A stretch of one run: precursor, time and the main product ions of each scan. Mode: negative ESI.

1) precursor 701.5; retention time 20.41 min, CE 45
| m/z | rel. int. |
|---|---|
| 103.0 | 53 |
| 114.0 | 51 |
| 118.7 | 58 |
| 142.1 | 53 |
| 156.1 | 57 |
| 156.6 | 51 |
| 177.3 | 51 |
| 260.2 | 58 |
| 283.3 | 62 |
| 321.5 | 54 |
| 376.5 | 53 |
| 386.2 | 52 |
| 531.8 | 53 |
| 701.5 | 100 |

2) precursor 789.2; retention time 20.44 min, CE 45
| m/z | rel. int. |
|---|---|
| 106.4 | 25 |
| 163.7 | 20 |
| 166.7 | 26 |
| 278.1 | 21 |
| 349.4 | 19 |
| 390.9 | 24 |
| 517.0 | 22 |
| 729.4 | 29 |
| 789.2 | 100 |

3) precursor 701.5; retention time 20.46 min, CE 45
| m/z | rel. int. |
|---|---|
| 107.4 | 91 |
| 110.2 | 82 |
| 111.6 | 85 |
| 134.1 | 78 |
| 142.8 | 81 |
| 146.1 | 100 |
| 198.4 | 80 |
| 259.4 | 87 |
| 273.2 | 94 |
| 331.5 | 85 |
| 419.2 | 84 |
| 542.8 | 95 |
| 543.4 | 100 |
| 623.2 | 84 |

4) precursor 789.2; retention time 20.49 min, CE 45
| m/z | rel. int. |
|---|---|
| 106.3 | 20 |
| 113.5 | 20 |
| 140.6 | 22 |
| 171.0 | 20 |
| 194.9 | 20 |
| 195.2 | 21 |
| 207.9 | 24 |
| 220.3 | 20 |
| 233.6 | 20 |
| 286.2 | 22 |
| 332.8 | 20 |
| 349.3 | 21 |
| 458.9 | 21 |
| 789.2 | 100 |

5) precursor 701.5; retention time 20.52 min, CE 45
| m/z | rel. int. |
|---|---|
| 103.3 | 39 |
| 128.6 | 41 |
| 150.2 | 43 |
| 162.9 | 43 |
| 213.4 | 40 |
| 493.7 | 43 |
| 566.0 | 36 |
| 566.0 | 33 |
| 701.5 | 100 |

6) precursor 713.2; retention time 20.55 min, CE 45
| m/z | rel. int. |
|---|---|
| 121.9 | 49 |
| 124.5 | 41 |
| 143.4 | 56 |
| 146.9 | 45 |
| 184.5 | 46 |
| 187.5 | 45 |
| 228.9 | 40 |
| 270.6 | 49 |
| 301.9 | 46 |
| 415.8 | 49 |
| 436.6 | 45 |
| 504.3 | 43 |
| 713.2 | 100 |

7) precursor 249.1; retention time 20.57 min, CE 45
| m/z | rel. int. |
|---|---|
| 115.2 | 70 |
| 126.0 | 69 |
| 127.8 | 78 |
| 136.0 | 100 |
| 146.9 | 63 |
| 148.9 | 64 |
| 158.0 | 67 |
| 219.2 | 59 |
| 223.0 | 77 |
| 227.1 | 67 |
| 230.8 | 60 |

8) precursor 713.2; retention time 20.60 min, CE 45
| m/z | rel. int. |
|---|---|
| 101.6 | 28 |
| 144.7 | 31 |
| 148.4 | 29 |
| 179.6 | 34 |
| 190.4 | 30 |
| 191.9 | 26 |
| 249.2 | 26 |
| 321.6 | 36 |
| 399.0 | 35 |
| 473.8 | 40 |
| 485.8 | 28 |
| 589.4 | 30 |
| 669.2 | 55 |
| 713.2 | 100 |

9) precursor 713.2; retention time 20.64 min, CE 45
| m/z | rel. int. |
|---|---|
| 120.2 | 24 |
| 153.7 | 26 |
| 187.3 | 25 |
| 195.3 | 27 |
| 196.6 | 26 |
| 197.2 | 28 |
| 202.3 | 25 |
| 208.6 | 26 |
| 339.9 | 26 |
| 399.1 | 27 |
| 427.3 | 25 |
| 669.2 | 46 |
| 690.5 | 24 |
| 713.2 | 100 |

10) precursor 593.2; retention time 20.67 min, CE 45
| m/z | rel. int. |
|---|---|
| 108.7 | 38 |
| 116.1 | 32 |
| 117.7 | 32 |
| 128.6 | 34 |
| 164.8 | 36 |
| 185.0 | 31 |
| 200.7 | 30 |
| 216.3 | 37 |
| 265.1 | 33 |
| 283.2 | 34 |
| 284.5 | 34 |
| 320.8 | 31 |
| 446.8 | 33 |
| 593.2 | 100 |

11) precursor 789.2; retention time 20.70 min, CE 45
| m/z | rel. int. |
|---|---|
| 144.6 | 19 |
| 148.9 | 18 |
| 164.1 | 18 |
| 249.8 | 22 |
| 338.5 | 17 |
| 340.7 | 17 |
| 362.0 | 18 |
| 372.9 | 18 |
| 379.8 | 18 |
| 396.6 | 21 |
| 548.1 | 18 |
| 600.8 | 17 |
| 762.3 | 18 |
| 789.2 | 100 |

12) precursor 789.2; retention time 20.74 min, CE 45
| m/z | rel. int. |
|---|---|
| 133.0 | 17 |
| 141.1 | 19 |
| 178.9 | 15 |
| 201.8 | 16 |
| 219.3 | 19 |
| 241.2 | 15 |
| 249.2 | 21 |
| 291.3 | 16 |
| 354.8 | 16 |
| 438.0 | 15 |
| 513.4 | 16 |
| 704.8 | 18 |
| 724.0 | 16 |
| 789.2 | 100 |

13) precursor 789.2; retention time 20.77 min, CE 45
| m/z | rel. int. |
|---|---|
| 103.0 | 14 |
| 124.5 | 14 |
| 130.8 | 16 |
| 131.3 | 15 |
| 156.0 | 16 |
| 190.0 | 19 |
| 193.9 | 15 |
| 195.0 | 17 |
| 228.0 | 14 |
| 266.0 | 14 |
| 308.6 | 15 |
| 312.1 | 19 |
| 396.6 | 15 |
| 789.2 | 100 |

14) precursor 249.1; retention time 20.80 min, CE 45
| m/z | rel. int. |
|---|---|
| 102.2 | 44 |
| 109.8 | 44 |
| 122.5 | 49 |
| 125.5 | 47 |
| 181.1 | 54 |
| 193.7 | 43 |
| 203.8 | 45 |
| 249.1 | 100 |

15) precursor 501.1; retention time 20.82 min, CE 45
| m/z | rel. int. |
|---|---|
| 146.5 | 24 |
| 196.6 | 22 |
| 226.7 | 22 |
| 320.1 | 22 |
| 381.9 | 19 |
| 385.4 | 21 |
| 488.7 | 22 |
| 501.1 | 100 |

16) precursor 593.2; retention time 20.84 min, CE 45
| m/z | rel. int. |
|---|---|
| 121.0 | 27 |
| 168.6 | 31 |
| 177.6 | 27 |
| 207.0 | 32 |
| 217.6 | 30 |
| 320.7 | 27 |
| 409.4 | 29 |
| 539.5 | 31 |
| 575.8 | 33 |
| 593.2 | 100 |

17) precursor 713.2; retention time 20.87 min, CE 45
| m/z | rel. int. |
|---|---|
| 162.1 | 34 |
| 181.7 | 30 |
| 190.0 | 29 |
| 226.1 | 32 |
| 240.1 | 32 |
| 243.3 | 33 |
| 275.4 | 31 |
| 303.7 | 35 |
| 351.1 | 31 |
| 383.2 | 33 |
| 509.1 | 31 |
| 556.8 | 32 |
| 589.0 | 32 |
| 713.2 | 100 |

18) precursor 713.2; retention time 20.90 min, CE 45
| m/z | rel. int. |
|---|---|
| 111.2 | 28 |
| 115.4 | 27 |
| 124.5 | 26 |
| 135.2 | 26 |
| 136.4 | 32 |
| 159.4 | 26 |
| 180.0 | 29 |
| 205.8 | 34 |
| 213.4 | 30 |
| 226.1 | 38 |
| 234.1 | 27 |
| 306.6 | 26 |
| 415.1 | 27 |
| 713.2 | 100 |

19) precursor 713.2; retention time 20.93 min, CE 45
| m/z | rel. int. |
|---|---|
| 102.1 | 29 |
| 116.8 | 33 |
| 119.2 | 30 |
| 159.6 | 30 |
| 163.3 | 29 |
| 208.7 | 30 |
| 222.2 | 40 |
| 376.9 | 29 |
| 401.3 | 29 |
| 473.4 | 33 |
| 593.6 | 29 |
| 669.2 | 56 |
| 670.2 | 30 |
| 713.2 | 100 |

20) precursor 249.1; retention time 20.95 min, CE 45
| m/z | rel. int. |
|---|---|
| 100.4 | 32 |
| 105.8 | 32 |
| 107.2 | 30 |
| 110.1 | 32 |
| 113.8 | 33 |
| 114.0 | 31 |
| 120.9 | 37 |
| 143.1 | 37 |
| 175.4 | 34 |
| 177.9 | 35 |
| 200.6 | 33 |
| 212.9 | 30 |
| 245.1 | 38 |
| 249.1 | 100 |

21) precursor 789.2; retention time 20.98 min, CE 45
| m/z | rel. int. |
|---|---|
| 101.4 | 20 |
| 121.6 | 19 |
| 125.7 | 21 |
| 130.3 | 20 |
| 164.7 | 22 |
| 173.8 | 25 |
| 187.3 | 20 |
| 188.0 | 24 |
| 203.9 | 20 |
| 204.9 | 20 |
| 275.2 | 22 |
| 358.4 | 22 |
| 363.1 | 22 |
| 789.2 | 100 |

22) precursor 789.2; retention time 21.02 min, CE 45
| m/z | rel. int. |
|---|---|
| 101.0 | 19 |
| 101.2 | 15 |
| 167.7 | 18 |
| 204.0 | 19 |
| 205.2 | 18 |
| 221.7 | 20 |
| 243.5 | 21 |
| 283.2 | 16 |
| 325.4 | 17 |
| 462.1 | 17 |
| 668.7 | 20 |
| 710.0 | 18 |
| 755.5 | 17 |
| 789.2 | 100 |

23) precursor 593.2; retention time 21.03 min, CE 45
| m/z | rel. int. |
|---|---|
| 121.1 | 32 |
| 137.1 | 29 |
| 174.3 | 30 |
| 181.2 | 26 |
| 219.0 | 35 |
| 327.3 | 28 |
| 404.0 | 30 |
| 473.7 | 33 |
| 504.9 | 32 |
| 593.2 | 100 |

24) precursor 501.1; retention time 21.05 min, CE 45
| m/z | rel. int. |
|---|---|
| 104.5 | 30 |
| 143.8 | 31 |
| 144.1 | 30 |
| 161.5 | 31 |
| 166.1 | 33 |
| 186.3 | 30 |
| 210.6 | 33 |
| 243.1 | 39 |
| 284.6 | 36 |
| 287.0 | 30 |
| 353.9 | 32 |
| 459.7 | 33 |
| 481.4 | 34 |
| 501.1 | 100 |

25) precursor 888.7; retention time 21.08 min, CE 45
| m/z | rel. int. |
|---|---|
| 106.1 | 63 |
| 126.4 | 69 |
| 187.0 | 69 |
| 230.7 | 76 |
| 307.5 | 78 |
| 316.3 | 69 |
| 396.4 | 100 |
| 420.6 | 63 |
| 508.4 | 78 |
| 627.2 | 80 |
| 812.6 | 83 |

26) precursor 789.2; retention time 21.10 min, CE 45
| m/z | rel. int. |
|---|---|
| 113.1 | 14 |
| 123.2 | 16 |
| 129.4 | 23 |
| 149.4 | 15 |
| 152.2 | 16 |
| 174.1 | 14 |
| 206.4 | 15 |
| 281.6 | 17 |
| 291.2 | 20 |
| 328.5 | 14 |
| 331.9 | 16 |
| 345.4 | 16 |
| 689.9 | 18 |
| 789.2 | 100 |

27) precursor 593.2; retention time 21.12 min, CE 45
| m/z | rel. int. |
|---|---|
| 140.7 | 30 |
| 158.9 | 32 |
| 169.2 | 31 |
| 169.7 | 30 |
| 179.7 | 35 |
| 186.0 | 33 |
| 228.4 | 34 |
| 261.4 | 35 |
| 275.9 | 32 |
| 381.3 | 35 |
| 384.8 | 34 |
| 400.2 | 32 |
| 525.4 | 32 |
| 593.2 | 100 |

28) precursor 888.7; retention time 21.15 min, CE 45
| m/z | rel. int. |
|---|---|
| 112.4 | 83 |
| 120.8 | 80 |
| 146.2 | 100 |
| 150.7 | 81 |
| 176.6 | 85 |
| 194.6 | 90 |
| 199.5 | 82 |
| 225.8 | 99 |
| 255.4 | 91 |
| 299.6 | 83 |
| 299.9 | 99 |
| 365.2 | 82 |
| 566.6 | 82 |
| 752.6 | 87 |

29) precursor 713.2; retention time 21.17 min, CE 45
| m/z | rel. int. |
|---|---|
| 102.2 | 21 |
| 103.6 | 27 |
| 112.0 | 20 |
| 115.5 | 22 |
| 131.1 | 20 |
| 136.8 | 19 |
| 238.7 | 24 |
| 316.2 | 22 |
| 369.8 | 19 |
| 459.3 | 31 |
| 669.2 | 56 |
| 713.2 | 100 |

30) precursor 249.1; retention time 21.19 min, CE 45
| m/z | rel. int. |
|---|---|
| 101.3 | 31 |
| 112.0 | 33 |
| 113.9 | 27 |
| 118.6 | 31 |
| 150.2 | 31 |
| 150.9 | 27 |
| 179.3 | 29 |
| 187.8 | 31 |
| 196.2 | 30 |
| 205.6 | 33 |
| 208.6 | 34 |
| 211.5 | 33 |
| 247.6 | 37 |
| 249.1 | 100 |

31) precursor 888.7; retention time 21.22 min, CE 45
| m/z | rel. int. |
|---|---|
| 107.7 | 83 |
| 153.7 | 75 |
| 160.3 | 78 |
| 162.3 | 80 |
| 171.7 | 79 |
| 199.3 | 95 |
| 216.7 | 75 |
| 244.9 | 100 |
| 306.2 | 72 |
| 353.1 | 74 |
| 376.8 | 84 |
| 387.9 | 83 |
| 488.6 | 80 |
| 561.5 | 87 |

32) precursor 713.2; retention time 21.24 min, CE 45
| m/z | rel. int. |
|---|---|
| 103.1 | 30 |
| 109.0 | 31 |
| 147.6 | 33 |
| 148.5 | 27 |
| 201.1 | 34 |
| 266.5 | 40 |
| 283.2 | 33 |
| 341.5 | 31 |
| 467.6 | 38 |
| 521.5 | 34 |
| 713.2 | 100 |

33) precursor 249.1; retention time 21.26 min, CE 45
| m/z | rel. int. |
|---|---|
| 103.7 | 100 |
| 106.1 | 89 |
| 106.7 | 88 |
| 114.1 | 86 |
| 114.1 | 100 |
| 133.2 | 87 |
| 143.0 | 91 |
| 164.8 | 93 |
| 167.0 | 83 |
| 182.6 | 100 |
| 249.4 | 93 |

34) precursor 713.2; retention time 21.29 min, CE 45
| m/z | rel. int. |
|---|---|
| 116.4 | 28 |
| 173.8 | 31 |
| 210.7 | 31 |
| 245.3 | 29 |
| 248.0 | 29 |
| 291.8 | 30 |
| 300.9 | 28 |
| 358.0 | 29 |
| 394.4 | 34 |
| 406.6 | 30 |
| 563.7 | 31 |
| 669.2 | 68 |
| 702.4 | 31 |
| 713.2 | 100 |

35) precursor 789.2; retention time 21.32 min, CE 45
| m/z | rel. int. |
|---|---|
| 116.2 | 12 |
| 131.5 | 14 |
| 138.7 | 17 |
| 165.2 | 15 |
| 182.9 | 14 |
| 285.6 | 14 |
| 319.2 | 13 |
| 571.4 | 15 |
| 619.4 | 18 |
| 789.2 | 100 |

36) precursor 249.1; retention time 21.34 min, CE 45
| m/z | rel. int. |
|---|---|
| 118.6 | 96 |
| 122.1 | 100 |
| 123.8 | 84 |
| 124.7 | 94 |
| 126.8 | 89 |
| 161.3 | 100 |
| 201.7 | 91 |
| 217.3 | 92 |

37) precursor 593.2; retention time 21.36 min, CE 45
| m/z | rel. int. |
|---|---|
| 100.2 | 25 |
| 122.3 | 23 |
| 123.3 | 25 |
| 128.3 | 24 |
| 145.6 | 25 |
| 147.7 | 24 |
| 280.9 | 29 |
| 297.2 | 22 |
| 328.0 | 29 |
| 364.6 | 24 |
| 456.0 | 23 |
| 471.7 | 23 |
| 531.9 | 29 |
| 593.2 | 100 |

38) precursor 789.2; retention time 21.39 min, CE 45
| m/z | rel. int. |
|---|---|
| 127.1 | 18 |
| 151.1 | 14 |
| 155.2 | 16 |
| 169.0 | 16 |
| 173.4 | 16 |
| 192.4 | 14 |
| 264.5 | 17 |
| 321.0 | 14 |
| 434.2 | 18 |
| 559.4 | 15 |
| 594.0 | 13 |
| 766.8 | 15 |
| 789.2 | 100 |

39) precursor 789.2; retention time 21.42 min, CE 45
| m/z | rel. int. |
|---|---|
| 106.7 | 15 |
| 129.3 | 14 |
| 135.6 | 17 |
| 143.5 | 14 |
| 164.8 | 16 |
| 167.1 | 15 |
| 180.3 | 17 |
| 263.5 | 17 |
| 303.7 | 14 |
| 345.4 | 15 |
| 357.3 | 15 |
| 398.2 | 16 |
| 572.3 | 15 |
| 789.2 | 100 |

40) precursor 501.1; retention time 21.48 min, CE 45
| m/z | rel. int. |
|---|---|
| 142.4 | 26 |
| 142.9 | 30 |
| 165.2 | 23 |
| 210.8 | 22 |
| 243.9 | 25 |
| 448.1 | 31 |
| 487.6 | 29 |
| 501.1 | 100 |

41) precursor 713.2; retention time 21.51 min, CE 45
| m/z | rel. int. |
|---|---|
| 104.1 | 27 |
| 117.4 | 22 |
| 121.8 | 26 |
| 134.1 | 26 |
| 146.7 | 24 |
| 178.1 | 20 |
| 432.2 | 27 |
| 453.6 | 25 |
| 486.4 | 29 |
| 512.6 | 24 |
| 545.1 | 28 |
| 551.6 | 29 |
| 713.2 | 100 |

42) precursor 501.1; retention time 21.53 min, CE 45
| m/z | rel. int. |
|---|---|
| 120.2 | 36 |
| 122.2 | 41 |
| 127.7 | 33 |
| 140.1 | 32 |
| 160.7 | 31 |
| 168.5 | 30 |
| 188.1 | 36 |
| 194.3 | 31 |
| 239.7 | 31 |
| 241.3 | 33 |
| 295.2 | 32 |
| 303.6 | 35 |
| 445.1 | 31 |
| 501.1 | 100 |

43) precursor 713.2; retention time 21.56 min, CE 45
| m/z | rel. int. |
|---|---|
| 105.4 | 27 |
| 108.6 | 30 |
| 110.6 | 29 |
| 110.9 | 31 |
| 121.8 | 27 |
| 167.3 | 28 |
| 217.7 | 32 |
| 282.9 | 29 |
| 407.2 | 29 |
| 485.9 | 29 |
| 557.6 | 28 |
| 659.6 | 29 |
| 669.2 | 44 |
| 713.2 | 100 |

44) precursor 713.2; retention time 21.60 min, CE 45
| m/z | rel. int. |
|---|---|
| 105.3 | 23 |
| 107.3 | 25 |
| 108.3 | 24 |
| 109.9 | 24 |
| 117.4 | 32 |
| 121.1 | 24 |
| 171.2 | 23 |
| 217.1 | 25 |
| 245.1 | 25 |
| 311.0 | 25 |
| 356.7 | 25 |
| 375.0 | 26 |
| 627.8 | 26 |
| 713.2 | 100 |

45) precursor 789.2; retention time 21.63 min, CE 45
| m/z | rel. int. |
|---|---|
| 103.5 | 20 |
| 104.0 | 17 |
| 105.0 | 17 |
| 109.9 | 17 |
| 112.0 | 19 |
| 165.1 | 17 |
| 210.4 | 17 |
| 225.1 | 17 |
| 306.8 | 19 |
| 310.0 | 23 |
| 491.1 | 17 |
| 665.6 | 17 |
| 765.8 | 17 |
| 789.2 | 100 |

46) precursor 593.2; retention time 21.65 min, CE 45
| m/z | rel. int. |
|---|---|
| 114.2 | 28 |
| 134.2 | 25 |
| 140.9 | 31 |
| 157.7 | 25 |
| 176.8 | 25 |
| 191.2 | 25 |
| 196.0 | 27 |
| 203.7 | 25 |
| 212.0 | 26 |
| 253.9 | 25 |
| 311.0 | 27 |
| 394.3 | 24 |
| 553.5 | 24 |
| 593.2 | 100 |

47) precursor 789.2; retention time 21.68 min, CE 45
| m/z | rel. int. |
|---|---|
| 100.7 | 11 |
| 103.9 | 11 |
| 107.8 | 11 |
| 108.4 | 11 |
| 128.7 | 12 |
| 137.4 | 14 |
| 168.2 | 13 |
| 186.4 | 10 |
| 232.4 | 11 |
| 264.4 | 11 |
| 402.2 | 10 |
| 425.0 | 12 |
| 522.2 | 11 |
| 789.2 | 100 |

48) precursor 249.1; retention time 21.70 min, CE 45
| m/z | rel. int. |
|---|---|
| 102.7 | 42 |
| 109.0 | 45 |
| 132.8 | 39 |
| 140.5 | 41 |
| 142.1 | 42 |
| 233.4 | 44 |
| 244.5 | 36 |
| 249.1 | 100 |

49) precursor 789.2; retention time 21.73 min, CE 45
| m/z | rel. int. |
|---|---|
| 111.9 | 13 |
| 122.8 | 13 |
| 130.6 | 16 |
| 157.7 | 13 |
| 176.3 | 13 |
| 177.4 | 15 |
| 177.5 | 13 |
| 350.8 | 14 |
| 419.5 | 13 |
| 480.8 | 14 |
| 504.7 | 13 |
| 538.9 | 15 |
| 618.9 | 18 |
| 789.2 | 100 |

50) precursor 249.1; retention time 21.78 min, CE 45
| m/z | rel. int. |
|---|---|
| 103.4 | 95 |
| 104.5 | 77 |
| 115.4 | 87 |
| 122.8 | 100 |
| 127.4 | 86 |
| 143.2 | 82 |
| 183.9 | 88 |
| 190.0 | 89 |
| 201.2 | 80 |
| 205.1 | 84 |
| 229.4 | 73 |

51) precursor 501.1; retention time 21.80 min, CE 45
| m/z | rel. int. |
|---|---|
| 109.2 | 31 |
| 144.4 | 33 |
| 144.5 | 40 |
| 186.6 | 31 |
| 193.3 | 33 |
| 245.9 | 49 |
| 247.8 | 28 |
| 257.5 | 30 |
| 348.1 | 32 |
| 472.3 | 34 |
| 501.1 | 100 |

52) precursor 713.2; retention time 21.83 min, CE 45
| m/z | rel. int. |
|---|---|
| 100.6 | 26 |
| 125.3 | 25 |
| 130.0 | 26 |
| 177.8 | 26 |
| 291.7 | 26 |
| 347.0 | 26 |
| 354.8 | 25 |
| 393.9 | 24 |
| 471.5 | 29 |
| 510.5 | 24 |
| 583.0 | 28 |
| 713.2 | 100 |

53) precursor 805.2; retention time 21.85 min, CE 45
| m/z | rel. int. |
|---|---|
| 129.7 | 78 |
| 137.5 | 87 |
| 143.8 | 83 |
| 161.3 | 79 |
| 202.8 | 87 |
| 225.7 | 84 |
| 226.9 | 96 |
| 243.9 | 77 |
| 249.4 | 79 |
| 286.8 | 100 |
| 459.4 | 86 |
| 472.8 | 79 |
| 639.5 | 79 |
| 678.3 | 78 |

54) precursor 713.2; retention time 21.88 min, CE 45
| m/z | rel. int. |
|---|---|
| 102.4 | 21 |
| 105.2 | 21 |
| 106.3 | 19 |
| 115.0 | 20 |
| 123.0 | 22 |
| 156.0 | 19 |
| 166.1 | 21 |
| 175.2 | 21 |
| 217.2 | 24 |
| 242.7 | 18 |
| 306.2 | 20 |
| 449.7 | 21 |
| 669.2 | 49 |
| 713.2 | 100 |

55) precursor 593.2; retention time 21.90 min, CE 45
| m/z | rel. int. |
|---|---|
| 111.3 | 24 |
| 112.9 | 25 |
| 117.0 | 24 |
| 129.4 | 26 |
| 130.5 | 24 |
| 150.9 | 24 |
| 247.8 | 28 |
| 304.1 | 28 |
| 310.0 | 26 |
| 372.3 | 29 |
| 386.4 | 32 |
| 393.2 | 28 |
| 528.8 | 29 |
| 593.2 | 100 |

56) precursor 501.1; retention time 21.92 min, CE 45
| m/z | rel. int. |
|---|---|
| 103.8 | 35 |
| 104.7 | 27 |
| 125.9 | 35 |
| 129.3 | 28 |
| 137.7 | 30 |
| 154.0 | 32 |
| 173.8 | 32 |
| 182.0 | 31 |
| 246.9 | 35 |
| 353.3 | 29 |
| 501.1 | 100 |

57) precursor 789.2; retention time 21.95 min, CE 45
| m/z | rel. int. |
|---|---|
| 117.3 | 15 |
| 147.2 | 16 |
| 156.5 | 17 |
| 169.6 | 16 |
| 182.5 | 15 |
| 183.9 | 15 |
| 301.6 | 15 |
| 377.3 | 15 |
| 383.4 | 17 |
| 442.2 | 15 |
| 659.2 | 16 |
| 706.5 | 16 |
| 721.2 | 16 |
| 789.2 | 100 |

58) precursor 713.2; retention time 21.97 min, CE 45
| m/z | rel. int. |
|---|---|
| 107.1 | 27 |
| 149.9 | 21 |
| 180.0 | 29 |
| 223.1 | 22 |
| 265.5 | 20 |
| 271.0 | 26 |
| 311.5 | 24 |
| 377.5 | 21 |
| 382.0 | 24 |
| 440.3 | 23 |
| 584.6 | 22 |
| 669.2 | 51 |
| 713.2 | 100 |

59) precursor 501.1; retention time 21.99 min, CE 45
| m/z | rel. int. |
|---|---|
| 105.5 | 29 |
| 116.4 | 30 |
| 130.0 | 31 |
| 173.1 | 29 |
| 200.6 | 30 |
| 208.9 | 32 |
| 227.5 | 29 |
| 243.1 | 36 |
| 277.6 | 34 |
| 301.5 | 33 |
| 333.8 | 29 |
| 400.2 | 28 |
| 430.4 | 35 |
| 501.1 | 100 |

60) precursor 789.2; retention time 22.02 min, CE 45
| m/z | rel. int. |
|---|---|
| 112.8 | 13 |
| 127.8 | 13 |
| 174.9 | 15 |
| 207.3 | 13 |
| 207.4 | 16 |
| 224.9 | 15 |
| 272.8 | 13 |
| 306.7 | 12 |
| 353.2 | 14 |
| 413.9 | 14 |
| 433.6 | 14 |
| 484.2 | 14 |
| 784.0 | 13 |
| 789.2 | 100 |

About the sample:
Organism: Hevea confusa
Acquired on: Thermo LTQ XL
Sample: method: negative mode, reversed phase C18; material: latex; sample source: Latex; species: H. confusa; chromatography: Reversed phase; CERI L-column3 C18 Metal-Free column (100 x 2mm, 2µm)
Title: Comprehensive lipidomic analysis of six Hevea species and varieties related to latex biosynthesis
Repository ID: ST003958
